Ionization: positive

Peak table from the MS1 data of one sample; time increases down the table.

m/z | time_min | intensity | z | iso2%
385.105 | 2.51 | 4.9e1 | - | -
127.039 | 2.52 | 1.1e2 | - | -
311.074 | 2.52 | 8.2e1 | - | -
327.043 | 2.52 | 7.6e1 | - | -
385.098 | 2.52 | 5.7e1 | - | -
223.053 | 2.52 | 5.5e1 | - | -
109.030 | 2.52 | 4.4e1 | - | -
342.001 | 2.53 | 5.3e1 | - | -
167.092 | 2.56 | 1.5e2 | - | -
121.085 | 2.56 | 9.5e1 | - | -
485.205 | 2.56 | 8.6e1 | - | -
186.960 | 2.62 | 5.9e1 | - | -
102.014 | 2.63 | 5.0e1 | - | -
342.115 | 2.63 | 5.0e1 | - | -
158.082 | 2.64 | 1.2e2 | 1 | -
358.086 | 2.64 | 7.2e1 | - | -
162.058 | 2.66 | 3.3e1 | - | -
178.091 | 2.67 | 4.9e1 | - | -
220.117 | 2.70 | 1.5e2 | 1 | -
282.975 | 2.73 | 5.1e1 | - | -
225.077 | 2.73 | 4.7e1 | - | -
400.138 | 2.82 | 1.3e2 | 1 | -
188.111 | 2.82 | 1.3e2 | 1 | -
355.105 | 2.85 | 4.7e1 | - | -
158.004 | 2.86 | 1.1e2 | - | -
128.953 | 2.88 | 7.0e1 | - | -
319.124 | 2.88 | 4.2e1 | - | -
284.994 | 2.98 | 7.3e1 | - | -
130.009 | 3.00 | 4.5e1 | - | -
130.066 | 3.02 | 1.2e2 | - | -
668.978 | 3.06 | 8.2e1 | - | -
654.010 | 3.06 | 7.7e1 | - | -
459.998 | 3.06 | 6.8e1 | - | -
196.046 | 3.06 | 6.8e1 | - | -
358.096 | 3.06 | 6.6e1 | - | -
843.090 | 3.06 | 5.5e1 | - | -
817.048 | 3.06 | 5.2e1 | - | -
738.000 | 3.06 | 4.9e1 | - | -
618.063 | 3.06 | 4.6e1 | - | -
506.938 | 3.06 | 3.9e1 | - | -
298.091 | 3.06 | 3.8e1 | - | -
375.075 | 3.06 | 3.6e1 | - | -
1090.016 | 3.06 | 3.4e1 | - | -
114.038 | 3.07 | 1.4e2 | - | -
344.098 | 3.07 | 1.2e2 | - | -
326.091 | 3.07 | 6.7e1 | - | -
313.923 | 3.07 | 5.6e1 | - | -
160.080 | 3.07 | 3.8e1 | - | -
477.969 | 3.08 | 1.4e2 | 1 | -
532.146 | 3.10 | 7.3e1 | - | -
392.138 | 3.11 | 4.7e1 | - | -
349.101 | 3.14 | 5.6e1 | - | -
334.030 | 3.15 | 1.3e2 | - | -
117.092 | 3.15 | 7.5e1 | - | -
342.170 | 3.15 | 6.1e1 | - | -
379.060 | 3.15 | 4.9e1 | - | -
163.099 | 3.15 | 3.7e1 | - | -
335.041 | 3.15 | 3.4e1 | - | -
332.019 | 3.15 | 4.2e1 | - | -
382.020 | 3.18 | 3.8e1 | - | -
155.036 | 3.19 | 5.8e1 | - | -
102.016 | 3.20 | 3.6e1 | - | -
191.035 | 3.21 | 1.4e2 | - | -
307.167 | 3.28 | 5.1e1 | - | -
141.960 | 3.30 | 8.6e1 | - | -
950.006 | 3.33 | 7.6e1 | - | -
239.048 | 3.33 | 6.2e1 | - | -
951.024 | 3.33 | 5.2e1 | - | -
351.098 | 3.33 | 4.5e1 | - | -
501.976 | 3.33 | 3.5e1 | - | -
449.059 | 3.34 | 7.8e1 | - | -
401.097 | 3.34 | 5.7e1 | - | -
665.027 | 3.34 | 3.9e1 | - | -
407.056 | 3.34 | 3.8e1 | - | -
548.023 | 3.35 | 1.2e2 | - | -
209.057 | 3.35 | 9.1e1 | - | -
184.116 | 3.35 | 7.0e1 | - | -
367.093 | 3.35 | 5.0e1 | - | -
487.010 | 3.35 | 4.1e1 | - | -
189.050 | 3.35 | 3.7e1 | - | -
550.021 | 3.35 | 3.6e1 | - | -
425.079 | 3.42 | 1.0e2 | - | -
795.214 | 3.42 | 5.2e1 | - | -
411.079 | 3.42 | 1.1e2 | - | -
487.045 | 3.42 | 4.8e1 | - | -
665.092 | 3.42 | 3.6e1 | - | -
102.014 | 3.45 | 4.5e1 | - | -
369.115 | 3.53 | 1.0e2 | - | -
128.952 | 3.53 | 6.8e1 | - | -
154.992 | 3.53 | 3.4e1 | - | -
757.198 | 3.54 | 1.4e2 | 1 | -
186.958 | 3.62 | 7.2e1 | - | -
374.111 | 3.70 | 3.8e1 | - | -
353.129 | 3.70 | 1.4e2 | - | -
128.106 | 3.71 | 3.4e1 | - | -
207.066 | 3.72 | 1.0e2 | - | -
596.155 | 3.73 | 1.4e2 | 1 | -
194.067 | 3.73 | 1.2e2 | - | -
440.140 | 3.73 | 1.2e2 | - | -
372.109 | 3.73 | 4.3e1 | - | -
477.986 | 3.73 | 3.7e1 | - | -
489.985 | 3.74 | 3.5e1 | - | -
182.064 | 3.75 | 6.5e1 | - | -
432.183 | 3.81 | 6.1e1 | - | -
207.417 | 3.82 | 1.5e2 | - | -
487.042 | 3.82 | 1.4e2 | - | -
792.220 | 3.82 | 1.1e2 | - | -
369.111 | 3.82 | 9.7e1 | 1 | -
378.018 | 3.82 | 9.4e1 | - | -
602.079 | 3.82 | 9.4e1 | - | -
608.625 | 3.82 | 9.1e1 | 2 | -
325.111 | 3.82 | 8.8e1 | - | -
418.163 | 3.82 | 8.5e1 | - | -
993.738 | 3.82 | 6.6e1 | - | -
373.112 | 3.82 | 5.9e1 | - | -
388.118 | 3.82 | 5.3e1 | - | -
448.044 | 3.82 | 5.3e1 | - | -
482.042 | 3.82 | 5.2e1 | - | -
1186.783 | 3.82 | 4.8e1 | - | -
599.640 | 3.82 | 4.5e1 | - | -
412.088 | 3.82 | 4.2e1 | - | -
459.049 | 3.82 | 4.1e1 | - | -
1213.252 | 3.82 | 3.4e1 | - | -
573.125 | 3.82 | 3.4e1 | - | -
662.096 | 3.82 | 3.4e1 | - | -
175.039 | 3.83 | 1.5e2 | 1 | -
549.165 | 3.83 | 1.3e2 | - | -
174.970 | 3.83 | 5.7e1 | - | -
233.087 | 3.83 | 5.5e1 | - | -
349.070 | 3.83 | 4.5e1 | - | -
774.214 | 3.83 | 4.4e1 | - | -
439.052 | 3.83 | 3.7e1 | - | -
920.092 | 3.85 | 1.0e2 | - | -
382.099 | 3.86 | 6.8e1 | - | -
452.029 | 3.86 | 7.3e1 | - | -
431.105 | 3.86 | 4.9e1 | - | -
479.064 | 3.86 | 4.1e1 | - | -
219.056 | 3.86 | 3.8e1 | - | -
177.078 | 3.86 | 3.6e1 | - | -
757.195 | 3.88 | 9.3e1 | - | -
757.202 | 3.89 | 6.5e1 | - | -
193.128 | 3.91 | 1.1e2 | - | -
355.115 | 3.94 | 7.1e1 | - | -
418.168 | 3.96 | 8.8e1 | 1 | -
741.204 | 3.96 | 7.9e1 | - | -
441.040 | 3.97 | 1.1e2 | - | -
411.080 | 3.97 | 1.1e2 | - | -
208.069 | 3.97 | 9.9e1 | - | -
795.208 | 3.97 | 9.0e1 | - | -
386.114 | 3.97 | 8.9e1 | - | -
790.243 | 3.97 | 4.9e1 | - | -
425.080 | 3.97 | 1.3e2 | - | -
409.105 | 3.97 | 1.1e2 | - | -
224.068 | 3.97 | 8.0e1 | - | -
700.266 | 3.97 | 4.8e1 | - | -
338.006 | 3.97 | 4.7e1 | - | -
341.133 | 3.98 | 6.5e1 | - | -
1257.296 | 3.99 | 3.5e1 | 1 | -
208.144 | 4.01 | 6.0e1 | - | -
418.238 | 4.01 | 5.2e1 | - | -
189.127 | 4.01 | 4.3e1 | - | -
440.103 | 4.02 | 9.7e1 | - | -
355.117 | 4.02 | 6.6e1 | - | -
425.148 | 4.02 | 6.4e1 | - | -
373.125 | 4.03 | 6.6e1 | - | -
355.112 | 4.03 | 4.8e1 | - | -
565.150 | 4.07 | 4.6e1 | - | -
154.990 | 4.08 | 3.4e1 | - | -
757.202 | 4.09 | 1.3e2 | 1 | -
113.965 | 4.14 | 1.4e2 | - | -
102.014 | 4.14 | 5.0e1 | - | -
563.160 | 4.14 | 3.5e1 | - | -
207.066 | 4.15 | 1.4e2 | - | -
193.051 | 4.18 | 1.1e2 | - | -
353.162 | 4.19 | 6.6e1 | - | -
162.097 | 4.20 | 4.6e1 | - | -
648.058 | 4.25 | 4.8e1 | - | -
162.056 | 4.25 | 3.5e1 | - | -
377.040 | 4.26 | 6.9e1 | - | -
182.972 | 4.26 | 3.9e1 | - | -
231.048 | 4.27 | 7.1e1 | - | -
449.102 | 4.30 | 1.3e2 | - | -
160.077 | 4.32 | 6.0e1 | - | -
237.196 | 4.34 | 9.3e1 | - | -
741.202 | 4.36 | 1.1e2 | - | -
575.163 | 4.36 | 9.9e1 | - | -
143.040 | 4.36 | 3.4e1 | - | -
154.990 | 4.39 | 3.8e1 | - | -
443.289 | 4.40 | 9.8e1 | - | -
111.982 | 4.41 | 4.4e1 | - | -
130.067 | 4.45 | 1.1e2 | - | -
421.012 | 4.45 | 7.4e1 | - | -
205.042 | 4.45 | 6.4e1 | - | -
452.025 | 4.45 | 6.1e1 | - | -
534.983 | 4.45 | 4.5e1 | - | -
422.017 | 4.45 | 4.3e1 | - | -
479.066 | 4.45 | 4.0e1 | - | -
128.953 | 4.53 | 7.8e1 | - | -
225.149 | 4.54 | 1.1e2 | - | -
141.960 | 4.54 | 9.4e1 | - | -
